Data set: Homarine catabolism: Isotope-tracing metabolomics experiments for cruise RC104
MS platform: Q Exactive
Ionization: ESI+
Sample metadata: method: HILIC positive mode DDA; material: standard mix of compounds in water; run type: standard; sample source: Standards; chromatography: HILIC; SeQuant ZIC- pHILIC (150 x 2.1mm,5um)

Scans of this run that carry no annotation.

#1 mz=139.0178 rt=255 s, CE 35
      mass          I
   56.9655        100
   81.0197         29
   97.1062         26
  101.9352         34
  111.0210         31
  111.0557         41
  111.0918         36
  112.0294         36
  121.0398         78

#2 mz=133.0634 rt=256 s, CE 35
      mass          I
   72.0814        100
  105.0703         77
  112.8952         55
  119.0892         55
  133.0639         81

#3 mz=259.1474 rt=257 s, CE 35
      mass          I
   57.0707         30
   60.9622         29
   83.0862         33
  117.8591         29
  117.8809         30
  145.0801         32
  161.0959         61
  189.1637         40
  203.1054         40
  213.1638         36
  217.1588        100
  226.9778         35
  231.1743         90
  232.2677         38

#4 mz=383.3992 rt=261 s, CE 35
      mass          I
   55.0095         14
   62.9827         21
   64.9006         14
   80.0460         19
  106.0217         18
  128.1434         17
  128.9540         49
  193.1336        100
  196.1704         29
  197.1568         16
  213.1972         20
  218.0778         95
  276.2078         17
  313.1767         31
  330.8043         19
  347.0540         17

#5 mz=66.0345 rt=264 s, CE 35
      mass          I
   54.8358          2
   61.3987          2
   62.9985          2
   63.1998          2
   66.0346        100

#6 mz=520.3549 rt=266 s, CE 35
      mass          I
   83.1048         24
  105.0597         25
  153.1548         26
  193.0575         25
  246.8120         28
  251.0471         94
  279.8436         25
  307.1090         67
  363.1721        100
  419.2332         89
  475.2972         97
  520.3553         43

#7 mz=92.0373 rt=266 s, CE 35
      mass          I
   52.0190        100
   65.0267         26
   73.9202          9
   92.0375         13

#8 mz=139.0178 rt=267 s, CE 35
      mass          I
   56.9655        100
   75.1070         26
   96.0813         44
  111.0558         38
  111.0920         43
  121.0398         48
  122.0969         34

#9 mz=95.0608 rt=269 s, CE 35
      mass          I
   53.9982         11
   54.0346         20
   67.0549         12
   68.0501         12
   72.0285         15
   77.9926          6
   95.0608        100

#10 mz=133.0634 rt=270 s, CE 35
      mass          I
   72.0814        100
   79.9276         55
   86.8700         48
  110.0401         49
  126.0090         53
  133.0638         69

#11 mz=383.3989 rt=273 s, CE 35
      mass          I
   67.0859         13
   71.9264         11
   79.9976         15
   89.9742         15
  128.9537         42
  193.1336        100
  218.0843         52
  286.9126         13
  313.1758         28
  365.2096         20

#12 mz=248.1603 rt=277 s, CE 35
      mass          I
  100.0008         33
  102.0996         29
  107.9672        100
  128.0708         69
  128.9536         62
  133.1012         35
  162.9070         33
  189.1635         46
  225.0427         30

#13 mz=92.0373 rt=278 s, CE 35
      mass          I
   51.9202          8
   52.0190        100
   58.8902          9
   65.0268         16
   74.0087          8
   92.0375         12

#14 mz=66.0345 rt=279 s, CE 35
      mass          I
   52.7107          2
   62.2170          2
   66.0345        100

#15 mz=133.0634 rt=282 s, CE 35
      mass          I
   72.0813        100
   73.0898         48
   88.0220         65
  133.0632         64

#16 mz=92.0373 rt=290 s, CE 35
      mass          I
   52.0190        100
   65.0268         19
   66.0220         12
   68.0005          8
   73.9056          7
   73.9107          8
   73.9712          8
   92.0374         13

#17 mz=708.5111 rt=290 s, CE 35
      mass          I
   57.0707         11
   58.0900          7
   64.8952          7
   70.9012          7
   75.9695          7
  110.0904          7
  199.9977          9
  221.0184         30
  223.1931          9
  224.8504          7
  234.0765          9
  238.1983          9
  327.0778         41
  383.1409         40
  427.0676          7
  439.2025         54
  495.2662         95
  551.3270         44
  563.0078          8
  570.4032          8
  607.3905         41
  663.4539        100

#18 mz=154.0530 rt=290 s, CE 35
      mass          I
   58.0659         34
   59.0737          9
   72.0815         12
   81.0705          1
  109.0651          3
  111.0925          2
  126.0912          2
  154.0533        100

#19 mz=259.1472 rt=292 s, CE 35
      mass          I
   57.0707         42
   66.0816         32
   74.0647         27
   76.0282         26
   80.1018         30
  133.1009         34
  164.0001         32
  174.0505         29
  189.0906         38
  189.1278         38
  189.1641         37
  205.8050         36
  213.1637         52
  217.1590        100
  231.1749         37
  241.1586         45

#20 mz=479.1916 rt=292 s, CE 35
      mass          I
   90.0918          4
  212.0950        100

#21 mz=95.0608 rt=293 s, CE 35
      mass          I
   53.9983          9
   54.0347         16
   67.0550         10
   68.0503         12
   70.0653          5
   72.0286         18
   77.9925          5
   95.0609        100

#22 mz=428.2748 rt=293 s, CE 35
      mass          I
  120.8487         24
  121.9842         26
  168.9577         27
  214.9681         25
  289.3399         30
  324.3281         29
  325.3296        100
  351.2228         26

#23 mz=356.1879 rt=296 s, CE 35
      mass          I
   52.9246          8
   57.0625         10
  128.1378         10
  156.0695         12
  201.1264         11
  215.1678         18
  215.1802        100

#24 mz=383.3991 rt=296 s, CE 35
      mass          I
  193.1337        100
  196.1115         14
  205.9254         17
  210.1839         17
  213.1955         19
  216.9398         17
  217.9296         87
  307.8050         15
  313.1754         39

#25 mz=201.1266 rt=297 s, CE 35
      mass          I
   58.0658         73
   72.0815         41
   73.0807         37
   84.0812         74
  184.1804         33
  198.0145         25
  201.1274        100

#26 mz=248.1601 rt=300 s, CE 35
      mass          I
   57.0327         34
  110.0114         38
  119.0856         44
  128.0707        100
  144.1150         41
  147.1167         42
  158.0972         37
  189.1275         35
  189.1634         77
  189.9361         37
  203.1028         51
  205.2216         37

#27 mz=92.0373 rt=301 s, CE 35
      mass          I
   52.0190        100
   64.9146          6
   64.9935          8
   65.0267         23
   76.9096          7
   87.8753          5
   92.0374         12

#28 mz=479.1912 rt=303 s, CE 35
      mass          I
   90.0918          4
  212.0950        100

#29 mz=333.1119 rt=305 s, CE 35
      mass          I
   54.9326          6
   72.9780          7
  101.8973          7
  125.8346          7
  132.9930        100
  178.0508         96
  216.9106          8
  219.2077         23
  245.1362         13
  267.7871          7
  275.0673          7
  276.7334          7
  307.7450          7
  313.2057          7

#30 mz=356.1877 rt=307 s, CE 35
      mass          I
   51.9088         15
   68.0032         16
   73.9076         16
   77.0865         20
   91.1235         45
   98.8532         17
  156.0689         92
  179.2303         20
  194.1555         17
  201.1266        100

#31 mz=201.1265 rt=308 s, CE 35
      mass          I
   58.0658        100
  141.0911         65
  179.2032         58
  201.1270         96

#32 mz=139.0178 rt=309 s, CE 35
      mass          I
   56.9655        100
   80.0023         44
  103.9620         34
  111.0922         50
  121.0398         79

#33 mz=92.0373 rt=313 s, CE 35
      mass          I
   52.0190        100
   65.0267         23
   66.0219          7
   92.0375         16

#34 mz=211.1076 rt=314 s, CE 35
      mass          I
   58.0659          9
   59.0499         10
   72.0815         49
   88.0762          3
   90.0919        100
  123.0112         78
  141.0216          5
  168.0689         38

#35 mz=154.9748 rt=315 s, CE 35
      mass          I
   57.0707          5
   58.0659          8
   59.0692         12
   81.0704          7
   95.0859          5
  132.9448          4
  137.1075          5
  138.1279          8
  154.9749        100

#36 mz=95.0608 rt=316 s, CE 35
      mass          I
   52.8925          5
   53.9982         11
   54.0346         17
   67.0549         12
   68.0502         11
   70.0739          5
   72.0286         15
   73.0365          5
   73.0388          5
   95.0608        100

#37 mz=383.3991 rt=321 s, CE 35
      mass          I
  145.0859         13
  193.1334        100
  213.1953         14
  227.0040         16
  244.0914         12
  288.1012         16
  313.1768         17
  340.8154         13

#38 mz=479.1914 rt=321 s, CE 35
      mass          I
   90.0918          5
  212.0951        100
  217.8455         14

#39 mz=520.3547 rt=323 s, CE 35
      mass          I
   63.9275         18
   83.8687         16
  218.8367         56
  251.0464        100
  307.1080         80
  340.7064         18
  363.1705         73
  381.1859         17
  419.2348         68
  440.8651         18
  475.2970         43
  520.3585         31

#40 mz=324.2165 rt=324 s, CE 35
      mass          I
   67.8827         34
   80.0030         36
  154.9747         84
  192.0030        100
  303.7602         37
